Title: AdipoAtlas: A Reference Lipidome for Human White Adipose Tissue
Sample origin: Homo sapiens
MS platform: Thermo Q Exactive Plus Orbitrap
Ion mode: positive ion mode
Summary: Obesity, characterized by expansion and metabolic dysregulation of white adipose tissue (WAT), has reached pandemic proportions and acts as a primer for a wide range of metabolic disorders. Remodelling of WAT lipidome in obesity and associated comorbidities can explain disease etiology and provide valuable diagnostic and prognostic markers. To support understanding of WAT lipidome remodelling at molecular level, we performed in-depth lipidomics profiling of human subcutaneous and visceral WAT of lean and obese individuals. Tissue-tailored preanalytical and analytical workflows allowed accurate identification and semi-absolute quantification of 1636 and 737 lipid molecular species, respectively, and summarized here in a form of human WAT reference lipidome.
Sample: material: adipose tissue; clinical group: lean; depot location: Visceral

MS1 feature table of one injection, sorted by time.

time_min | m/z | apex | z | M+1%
8.52 | 267.647 | 3.9e5 | - | -
8.52 | 184.073 | 3.7e5 | - | -
8.53 | 496.361 | 5.9e5 | - | -
8.53 | 603.059 | 4.2e5 | 3 | 92
8.53 | 608.848 | 2.5e5 | - | -
8.54 | 314.020 | 3.3e5 | - | -
8.56 | 158.013 | 1.6e6 | - | -
8.56 | 516.307 | 7.0e5 | 1 | 36
8.56 | 214.096 | 4.5e5 | - | -
8.58 | 504.306 | 5.2e5 | 1 | 31
8.59 | 603.728 | 2.9e5 | - | -
8.64 | 211.013 | 7.4e5 | 1 | 8
8.68 | 468.309 | 2.1e6 | 1 | 21
8.68 | 563.347 | 2.9e5 | - | -
8.71 | 562.344 | 1.6e6 | 2 | 54
8.71 | 432.244 | 3.4e5 | 1 | 18
8.71 | 316.249 | 2.3e5 | - | -
8.72 | 632.744 | 2.2e5 | 3 | 59
8.73 | 510.392 | 1.1e6 | 1 | 30
8.73 | 154.059 | 6.8e5 | - | -
8.74 | 599.380 | 2.5e5 | - | -
8.74 | 170.033 | 2.2e5 | - | -
8.78 | 508.377 | 1.9e6 | 1 | 29
8.78 | 158.013 | 1.5e6 | - | -
8.81 | 170.027 | 2.1e5 | - | -
8.82 | 530.281 | 1.2e6 | 1 | 25
8.82 | 166.086 | 2.9e5 | - | -
8.82 | 550.853 | 2.5e5 | - | -
8.82 | 535.237 | 2.3e5 | - | -
8.83 | 211.013 | 7.6e5 | - | -
8.84 | 175.985 | 1.1e6 | - | -
8.87 | 451.215 | 8.4e5 | 1 | 20
8.87 | 474.291 | 4.8e5 | 1 | 26
8.88 | 618.069 | 2.8e5 | 3 | 59
8.92 | 617.735 | 3.0e5 | - | -
8.94 | 165.051 | 2.1e6 | - | -
8.94 | 211.013 | 8.3e5 | - | -
8.94 | 550.352 | 4.2e5 | 1 | 22
8.98 | 718.550 | 1.0e6 | 1 | 51
8.98 | 189.074 | 3.1e5 | - | -
8.99 | 424.933 | 2.1e5 | 3 | 66
9.06 | 584.357 | 1.7e6 | 2 | 54
9.09 | 159.970 | 1.5e6 | - | -
9.11 | 214.085 | 7.4e5 | - | -
9.11 | 214.095 | 5.1e5 | - | -
9.11 | 481.281 | 3.7e5 | - | -
9.11 | 585.360 | 3.7e5 | 1 | 22
9.13 | 572.866 | 3.4e5 | - | -
9.14 | 301.285 | 5.2e5 | 1 | 22
9.18 | 211.013 | 8.2e5 | - | -
9.19 | 476.271 | 2.6e5 | - | -
9.20 | 159.970 | 1.4e6 | - | -
9.24 | 158.013 | 1.6e6 | - | -
9.24 | 463.768 | 2.5e5 | - | -
9.25 | 574.308 | 9.4e5 | - | -
9.25 | 572.365 | 4.5e5 | - | -
9.26 | 176.023 | 3.3e5 | - | -
9.27 | 575.311 | 2.7e5 | 1 | 20
9.31 | 211.013 | 8.9e5 | - | -
9.32 | 495.242 | 3.3e5 | 1 | 24
9.36 | 211.013 | 8.9e5 | - | -
9.40 | 439.609 | 4.4e5 | - | -
9.44 | 439.943 | 3.1e5 | 3 | 41
9.54 | 606.370 | 1.8e6 | 2 | 59
9.54 | 211.013 | 9.5e5 | - | -
9.56 | 594.880 | 3.1e5 | 1 | 16
9.57 | 158.973 | 7.3e5 | - | -
9.60 | 650.898 | 2.5e6 | 1 | 14
9.62 | 162.969 | 3.9e5 | - | -
9.64 | 594.378 | 4.9e5 | 1 | 26
9.66 | 211.013 | 9.6e5 | - | -
9.70 | 223.097 | 2.8e5 | - | -
9.70 | 176.023 | 3.6e5 | - | -
9.72 | 159.970 | 1.4e6 | - | -
9.72 | 616.391 | 4.7e5 | - | -
9.73 | 158.013 | 1.4e6 | - | -
9.74 | 210.059 | 7.8e5 | - | -
9.75 | 618.334 | 8.1e5 | 1 | 27
9.76 | 211.013 | 9.2e5 | - | -
9.76 | 485.781 | 2.8e5 | - | -
9.76 | 241.204 | 2.4e5 | 2 | 37
9.77 | 158.013 | 1.4e6 | - | -
9.77 | 177.981 | 4.7e5 | - | -
9.77 | 454.953 | 2.5e5 | - | -
9.80 | 454.284 | 7.5e5 | 3 | 72
9.81 | 255.227 | 1.4e6 | 1 | 13
9.83 | 162.969 | 3.8e5 | - | -
9.84 | 628.383 | 1.7e6 | - | -
9.85 | 211.013 | 9.6e5 | - | -
9.89 | 628.885 | 1.1e6 | - | -
9.96 | 159.970 | 1.5e6 | - | -
9.96 | 503.796 | 2.2e5 | - | -
9.96 | 211.013 | 1.0e6 | - | -
9.97 | 616.893 | 3.2e5 | 1 | 13
9.98 | 673.412 | 8.8e5 | - | -
10.01 | 177.055 | 4.5e5 | - | -
10.01 | 629.386 | 4.1e5 | 1 | 11
10.01 | 673.914 | 3.2e5 | - | -
10.05 | 507.795 | 3.6e5 | - | -
10.08 | 162.969 | 3.5e5 | - | -
10.11 | 158.973 | 7.4e5 | - | -
10.13 | 469.629 | 4.1e5 | - | -
10.13 | 463.284 | 2.2e5 | 3 | 63
10.15 | 694.924 | 1.6e6 | 1 | 18
10.15 | 695.426 | 6.3e5 | 2 | 45
10.15 | 638.404 | 5.0e5 | - | -
10.15 | 182.032 | 4.1e5 | - | -
10.16 | 578.339 | 2.0e6 | 1 | 25
10.16 | 468.960 | 1.2e6 | 1 | 10
10.18 | 158.013 | 1.4e6 | - | -
10.18 | 176.023 | 3.3e5 | - | -
10.19 | 638.906 | 3.1e5 | 2 | 45
10.21 | 469.294 | 8.0e5 | - | -
10.21 | 662.360 | 5.5e5 | 1 | 29
10.21 | 340.197 | 4.8e5 | 2 | 26
10.21 | 153.114 | 2.5e5 | - | -
10.22 | 235.173 | 8.0e5 | 1 | 11
10.22 | 503.294 | 5.0e5 | - | -
10.22 | 223.097 | 2.8e5 | - | -
10.22 | 232.155 | 2.3e5 | - | -
10.26 | 159.970 | 1.4e6 | - | -
10.27 | 158.013 | 1.4e6 | - | -
10.28 | 210.059 | 8.3e5 | - | -
10.29 | 650.396 | 1.8e6 | 1 | 28
10.31 | 233.915 | 6.3e5 | - | -
10.33 | 650.898 | 1.2e6 | - | -
10.33 | 211.013 | 1.1e6 | - | -
10.36 | 158.013 | 1.5e6 | - | -
10.36 | 159.031 | 3.5e5 | - | -
10.36 | 194.118 | 3.4e5 | - | -
10.37 | 529.808 | 3.6e5 | - | -
10.38 | 694.422 | 2.2e6 | - | -
10.41 | 194.118 | 4.0e5 | - | -
10.41 | 162.969 | 3.9e5 | - | -
10.47 | 158.013 | 1.5e6 | - | -
10.47 | 194.118 | 4.2e5 | - | -
10.47 | 176.023 | 3.4e5 | - | -
10.49 | 233.915 | 6.5e5 | - | -
10.50 | 716.436 | 1.4e6 | - | -
10.50 | 660.417 | 4.7e5 | - | -
10.53 | 483.635 | 1.4e6 | 3 | 70
10.53 | 660.919 | 3.2e5 | 2 | 54
10.55 | 183.062 | 4.2e5 | - | -
10.56 | 622.365 | 9.8e5 | 1 | 26
10.56 | 525.809 | 2.6e5 | - | -
10.57 | 484.304 | 4.3e5 | - | -
10.58 | 177.981 | 4.5e5 | - | -
10.60 | 158.973 | 7.3e5 | - | -
10.60 | 194.118 | 4.7e5 | - | -
10.62 | 212.074 | 1.6e6 | - | -
10.62 | 362.210 | 8.9e5 | 2 | 34
10.62 | 159.031 | 3.5e5 | - | -
10.63 | 353.697 | 2.6e5 | 2 | 33
10.63 | 256.965 | 2.6e5 | - | -
10.64 | 162.969 | 3.8e5 | - | -
10.68 | 193.986 | 4.5e5 | - | -
10.68 | 221.158 | 3.5e5 | - | -
10.70 | 672.409 | 1.5e6 | 2 | 66
10.73 | 682.932 | 2.8e5 | - | -
10.74 | 176.023 | 3.4e5 | - | -
10.74 | 454.619 | 2.5e5 | - | -
10.76 | 551.821 | 3.4e5 | 2 | 63
10.77 | 211.013 | 1.4e6 | - | -
10.77 | 716.937 | 1.0e6 | 2 | 51
10.78 | 235.913 | 6.5e5 | - | -
10.78 | 333.941 | 2.5e5 | - | -
10.81 | 158.973 | 7.1e5 | 1 | 9
10.82 | 159.970 | 1.5e6 | - | -
10.82 | 525.307 | 5.2e5 | 1 | 21
10.82 | 193.986 | 5.0e5 | - | -
10.82 | 177.981 | 4.8e5 | - | -
10.82 | 682.430 | 4.7e5 | - | -
10.83 | 258.170 | 3.1e5 | 1 | 17
10.85 | 210.059 | 8.6e5 | - | -
10.89 | 194.118 | 5.2e5 | - | -
10.90 | 498.979 | 4.2e5 | - | -
10.93 | 158.013 | 1.5e6 | - | -
10.93 | 167.049 | 4.1e5 | - | -
10.96 | 342.213 | 8.2e5 | 2 | 30
10.96 | 666.391 | 3.3e5 | 1 | 27
10.96 | 333.699 | 2.8e5 | - | -
10.97 | 211.013 | 1.4e6 | - | -
10.97 | 166.052 | 3.3e5 | - | -
10.98 | 159.970 | 1.4e6 | - | -
11.02 | 233.915 | 6.9e5 | - | -
11.03 | 158.973 | 7.3e5 | - | -
11.04 | 468.960 | 5.8e5 | 3 | 60
11.04 | 384.223 | 1.1e6 | 2 | 30
11.04 | 704.443 | 3.5e5 | - | -
11.08 | 694.924 | 8.2e5 | - | -
11.11 | 158.013 | 1.6e6 | - | -
11.11 | 738.449 | 8.1e5 | 2 | 77
11.11 | 694.422 | 1.1e6 | 1 | 31
11.11 | 704.945 | 2.9e5 | 2 | 46
11.11 | 379.991 | 2.3e5 | - | -
11.12 | 498.311 | 1.3e6 | 3 | 78
11.17 | 158.013 | 1.5e6 | - | -
11.17 | 159.970 | 1.5e6 | - | -
11.17 | 158.973 | 7.9e5 | - | -
11.17 | 207.142 | 6.6e5 | - | -
11.17 | 193.002 | 2.4e5 | - | -
11.18 | 194.118 | 1.6e6 | 1 | 14
11.18 | 573.834 | 3.2e5 | 2 | 53
11.19 | 393.228 | 3.0e5 | - | -
11.25 | 158.013 | 1.5e6 | - | -
11.27 | 158.973 | 7.6e5 | - | -
11.28 | 162.969 | 3.5e5 | - | -
11.32 | 364.226 | 7.9e5 | 1 | 8
11.32 | 547.822 | 2.7e5 | - | -
11.35 | 364.727 | 3.2e5 | - | -
11.35 | 238.943 | 2.4e5 | - | -
11.36 | 210.029 | 3.0e5 | - | -
11.38 | 726.455 | 2.3e5 | 2 | 80
11.39 | 717.439 | 2.4e5 | - | -
11.41 | 158.013 | 1.6e6 | - | -
11.41 | 527.662 | 6.9e5 | 3 | 76
11.43 | 165.051 | 2.6e6 | 1 | 13
11.43 | 716.435 | 8.7e5 | 2 | 68
11.43 | 406.236 | 8.1e5 | 2 | 41
11.43 | 193.986 | 5.4e5 | - | -
11.43 | 760.462 | 5.3e5 | 2 | 65
11.43 | 513.655 | 4.1e5 | - | -
11.43 | 297.991 | 3.8e5 | 1 | 12
11.44 | 315.964 | 3.3e5 | - | -
11.44 | 782.475 | 2.3e5 | 2 | 93
11.45 | 483.635 | 7.3e5 | 3 | 78
11.45 | 176.023 | 3.4e5 | - | -
11.46 | 158.973 | 8.0e5 | - | -
11.46 | 547.321 | 5.1e5 | 1 | 24
11.46 | 159.031 | 3.3e5 | - | -
11.47 | 512.986 | 1.1e6 | 3 | 80
11.51 | 484.304 | 2.5e5 | - | -
11.52 | 415.241 | 4.9e5 | - | -
11.52 | 200.023 | 2.5e5 | - | -
11.53 | 175.975 | 2.4e5 | - | -
11.54 | 211.013 | 1.7e6 | - | -
11.54 | 569.334 | 3.0e5 | 2 | 65
11.55 | 210.059 | 7.2e5 | - | -
11.58 | 232.120 | 4.8e5 | - | -
11.59 | 595.847 | 2.3e5 | - | -
11.61 | 528.330 | 2.8e5 | - | -
11.61 | 508.326 | 2.2e5 | 3 | 80
11.62 | 162.969 | 4.1e5 | - | -
11.72 | 214.095 | 5.5e5 | - | -
11.74 | 184.003 | 3.3e5 | - | -
11.74 | 386.239 | 2.5e5 | - | -
11.76 | 165.114 | 3.2e5 | - | -
11.78 | 201.072 | 3.6e5 | - | -
11.81 | 165.051 | 1.6e6 | - | -
11.81 | 235.013 | 3.5e5 | - | -
11.82 | 199.039 | 2.4e6 | 1 | 7
11.84 | 153.114 | 1.8e6 | - | -
11.84 | 178.109 | 7.9e5 | - | -
11.84 | 159.016 | 2.6e5 | - | -
11.85 | 214.086 | 4.6e5 | - | -
11.86 | 193.986 | 8.4e5 | - | -
11.87 | 158.154 | 1.1e6 | - | -
11.87 | 279.159 | 7.0e5 | - | -
11.87 | 217.050 | 5.4e5 | 1 | 8
11.87 | 202.014 | 2.5e5 | - | -
11.87 | 193.002 | 2.4e5 | - | -
11.87 | 259.148 | 2.2e5 | - | -
11.88 | 210.059 | 8.2e5 | - | -
11.90 | 223.097 | 5.1e5 | - | -
11.92 | 167.093 | 6.1e5 | - | -
11.94 | 276.196 | 2.3e5 | - | -
12.01 | 214.096 | 4.1e5 | - | -
12.10 | 214.108 | 2.4e5 | - | -
12.13 | 220.156 | 5.0e5 | - | -
12.13 | 214.085 | 4.3e5 | - | -
12.13 | 235.167 | 3.8e5 | - | -
12.13 | 193.145 | 3.5e5 | - | -
12.13 | 274.178 | 2.4e5 | - | -
12.13 | 234.172 | 2.2e5 | - | -
12.13 | 246.146 | 2.1e5 | - | -
12.17 | 178.109 | 1.8e6 | - | -
12.21 | 170.129 | 2.2e5 | - | -
12.31 | 151.097 | 2.6e5 | - | -
12.32 | 222.172 | 2.3e5 | - | -
12.33 | 178.109 | 1.8e6 | - | -
12.33 | 193.145 | 2.8e5 | - | -
12.34 | 214.085 | 5.3e5 | - | -
12.38 | 193.145 | 3.3e5 | - | -
12.41 | 164.094 | 3.3e5 | 1 | 17
12.47 | 181.145 | 6.7e5 | - | -
12.47 | 193.145 | 3.2e5 | - | -
12.50 | 214.095 | 4.5e5 | - | -
12.51 | 235.130 | 2.3e5 | - | -
12.51 | 193.145 | 3.0e5 | - | -
12.52 | 214.085 | 4.5e5 | - | -
12.59 | 175.098 | 8.0e5 | - | -
12.59 | 183.124 | 4.6e5 | - | -
12.59 | 200.093 | 3.8e5 | - | -
12.59 | 193.145 | 3.3e5 | - | -
12.59 | 210.135 | 2.8e5 | - | -
12.59 | 187.098 | 2.2e5 | - | -
12.65 | 178.109 | 2.2e6 | - | -
12.65 | 190.109 | 1.9e6 | - | -
12.65 | 194.140 | 1.4e6 | - | -
12.65 | 177.114 | 1.4e6 | - | -
12.65 | 204.125 | 1.3e6 | - | -
12.65 | 179.129 | 1.3e6 | - | -
12.65 | 155.129 | 1.1e6 | - | -
12.65 | 206.140 | 1.1e6 | - | -
12.65 | 167.093 | 9.6e5 | - | -
12.65 | 233.151 | 7.8e5 | - | -
12.65 | 169.145 | 7.3e5 | - | -
12.65 | 208.156 | 6.2e5 | 1 | 11
12.65 | 191.129 | 5.5e5 | - | -
12.65 | 245.151 | 4.5e5 | - | -
12.65 | 196.156 | 4.5e5 | - | -
12.65 | 203.104 | 4.2e5 | 1 | 16
12.65 | 193.145 | 3.7e5 | - | -
12.65 | 195.124 | 3.1e5 | - | -
12.65 | 214.109 | 2.5e5 | - | -
12.65 | 247.130 | 2.5e5 | - | -
12.65 | 187.098 | 2.2e5 | - | -
12.66 | 165.077 | 1.2e6 | - | -
12.66 | 188.093 | 8.7e5 | - | -
12.66 | 166.098 | 3.9e5 | - | -
12.66 | 224.115 | 2.2e5 | - | -
12.67 | 195.161 | 2.3e5 | - | -
12.71 | 193.145 | 3.2e5 | - | -
12.75 | 192.125 | 2.1e6 | - | -
12.75 | 167.129 | 1.9e6 | 1 | 9
12.75 | 180.125 | 1.3e6 | - | -
12.75 | 152.118 | 1.0e6 | - | -
12.75 | 221.151 | 4.7e5 | - | -
12.75 | 270.146 | 3.1e5 | - | -
12.75 | 232.156 | 2.2e5 | - | -
12.76 | 193.145 | 2.9e5 | - | -
12.79 | 152.101 | 3.8e5 | - | -
12.79 | 170.093 | 2.2e5 | - | -
12.81 | 210.059 | 1.1e6 | - | -
12.82 | 154.098 | 8.0e5 | 1 | 8
12.82 | 218.140 | 5.3e5 | - | -
12.82 | 189.114 | 5.3e5 | - | -
12.82 | 214.085 | 4.4e5 | - | -
12.82 | 166.109 | 3.6e5 | - | -
12.82 | 220.120 | 3.6e5 | - | -
12.82 | 166.134 | 3.5e5 | - | -
12.82 | 193.145 | 3.3e5 | - | -
12.82 | 177.077 | 2.9e5 | - | -
12.82 | 164.082 | 2.7e5 | - | -
12.82 | 187.098 | 2.4e5 | - | -
12.83 | 155.093 | 3.7e5 | - | -
12.83 | 227.104 | 2.6e5 | - | -
12.84 | 214.095 | 4.1e5 | - | -
12.84 | 276.196 | 2.2e5 | - | -
12.87 | 193.145 | 2.5e5 | - | -
12.87 | 214.109 | 2.5e5 | - | -
12.88 | 164.118 | 4.3e5 | - | -
12.88 | 156.113 | 3.7e5 | - | -
12.88 | 171.124 | 2.1e5 | - | -
12.89 | 173.082 | 3.1e5 | - | -
12.89 | 160.087 | 2.3e5 | - | -
12.91 | 152.082 | 6.3e5 | - | -
12.92 | 154.134 | 4.7e5 | - | -
12.92 | 182.140 | 2.6e5 | - | -
12.93 | 169.109 | 7.2e5 | - | -
12.93 | 222.135 | 3.0e5 | - | -
12.93 | 193.145 | 3.0e5 | - | -
12.93 | 187.098 | 2.5e5 | - | -
12.93 | 193.128 | 2.4e5 | - | -
12.99 | 208.120 | 5.3e5 | - | -
12.99 | 168.113 | 3.7e5 | - | -
12.99 | 193.145 | 3.2e5 | - | -
12.99 | 187.098 | 2.3e5 | - | -
13.00 | 219.135 | 8.7e5 | - | -
13.00 | 164.093 | 6.7e5 | - | -
13.00 | 215.104 | 4.4e5 | - | -
13.00 | 243.136 | 4.1e5 | 1 | 16
13.00 | 242.115 | 2.5e5 | - | -
13.00 | 234.135 | 2.2e5 | - | -
13.02 | 181.109 | 8.1e5 | - | -
13.04 | 256.131 | 3.3e5 | - | -
13.05 | 202.109 | 1.1e6 | - | -
13.05 | 193.145 | 2.8e5 | - | -
13.09 | 214.085 | 4.6e5 | - | -
13.12 | 193.145 | 2.7e5 | - | -
13.15 | 176.093 | 1.7e6 | - | -
13.15 | 217.120 | 1.0e6 | - | -
13.15 | 229.120 | 6.9e5 | - | -
13.15 | 206.104 | 5.6e5 | - | -
13.15 | 216.125 | 5.4e5 | - | -
13.15 | 183.088 | 5.0e5 | - | -
13.15 | 171.169 | 3.5e5 | - | -
13.15 | 192.088 | 2.5e5 | - | -
13.15 | 174.078 | 2.5e5 | - | -
13.15 | 191.112 | 2.3e5 | - | -
13.15 | 233.115 | 2.3e5 | - | -
13.16 | 205.120 | 4.5e5 | - | -
13.16 | 187.098 | 3.5e5 | - | -
13.16 | 272.162 | 3.1e5 | - | -
13.16 | 241.120 | 3.0e5 | - | -
13.16 | 193.145 | 2.9e5 | - | -
13.16 | 162.078 | 2.3e5 | - | -
13.23 | 231.135 | 8.5e5 | - | -
13.23 | 158.093 | 5.2e5 | - | -
13.23 | 150.103 | 4.7e5 | - | -
